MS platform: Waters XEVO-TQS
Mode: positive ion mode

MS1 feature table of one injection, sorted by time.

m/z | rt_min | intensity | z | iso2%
338.087 | 23.80 | 4.5e6 | - | -
189.787 | 23.86 | 7.1e6 | - | -
151.128 | 23.86 | 5.9e6 | - | -
191.707 | 23.86 | 5.8e6 | - | -
109.141 | 23.86 | 5.2e6 | - | -
177.946 | 23.86 | 4.7e6 | - | -
110.933 | 23.86 | 4.4e6 | - | -
140.119 | 23.86 | 4.4e6 | - | -
353.832 | 23.91 | 7.2e6 | - | -
280.162 | 23.91 | 6.3e6 | - | -
191.963 | 23.91 | 6.2e6 | - | -
321.254 | 23.91 | 6.0e6 | - | -
146.712 | 23.91 | 5.7e6 | - | -
137.623 | 23.91 | 4.4e6 | - | -
284.451 | 23.91 | 4.0e6 | - | -
238.879 | 23.96 | 5.8e6 | - | -
152.152 | 23.96 | 5.7e6 | - | -
399.724 | 23.96 | 5.6e6 | - | -
167.129 | 23.96 | 5.4e6 | - | -
264.993 | 24.01 | 5.7e6 | - | -
123.094 | 24.01 | 5.4e6 | - | -
173.850 | 24.01 | 5.1e6 | - | -
284.899 | 24.01 | 4.8e6 | - | -
122.326 | 24.01 | 4.3e6 | - | -
284.579 | 24.07 | 5.7e6 | - | -
194.780 | 24.07 | 5.6e6 | - | -
333.863 | 24.07 | 5.4e6 | - | -
150.744 | 24.07 | 5.1e6 | - | -
399.340 | 24.07 | 4.8e6 | - | -
125.910 | 24.07 | 4.7e6 | - | -
152.856 | 24.07 | 4.4e6 | - | -
109.077 | 24.12 | 6.2e6 | - | -
195.228 | 24.12 | 5.5e6 | - | -
139.927 | 24.17 | 5.5e6 | - | -
171.418 | 24.17 | 5.2e6 | - | -
150.936 | 24.23 | 5.6e6 | - | -
334.375 | 24.23 | 5.5e6 | - | -
138.967 | 24.23 | 5.3e6 | - | -
154.968 | 24.23 | 4.9e6 | - | -
125.782 | 24.23 | 4.9e6 | - | -
198.748 | 24.28 | 6.4e6 | - | -
174.106 | 24.28 | 5.2e6 | - | -
109.205 | 24.28 | 5.2e6 | - | -
98.260 | 24.28 | 4.8e6 | - | -
167.193 | 24.28 | 4.5e6 | - | -
238.943 | 24.33 | 5.3e6 | - | -
149.272 | 24.33 | 4.1e6 | - | -
178.138 | 24.38 | 5.3e6 | - | -
179.162 | 24.44 | 5.8e6 | - | -
139.031 | 24.44 | 5.1e6 | - | -
361.513 | 24.44 | 4.8e6 | - | -
121.622 | 24.44 | 4.2e6 | - | -
138.839 | 24.49 | 4.5e6 | - | -
284.835 | 24.54 | 7.2e6 | - | -
331.559 | 24.54 | 5.9e6 | - | -
178.202 | 24.54 | 5.5e6 | - | -
109.013 | 24.54 | 5.5e6 | - | -
146.840 | 24.59 | 6.9e6 | - | -
199.324 | 24.59 | 5.4e6 | - | -
265.121 | 24.59 | 5.3e6 | - | -
151.768 | 24.59 | 5.2e6 | - | -
399.980 | 24.59 | 5.2e6 | - | -
109.653 | 24.59 | 5.1e6 | - | -
139.159 | 24.59 | 4.9e6 | - | -
146.776 | 24.59 | 4.9e6 | - | -
264.609 | 24.59 | 4.7e6 | - | -
122.774 | 24.65 | 5.0e6 | - | -
361.449 | 24.70 | 5.8e6 | - | -
172.250 | 24.70 | 5.1e6 | - | -
123.222 | 24.75 | 5.2e6 | - | -
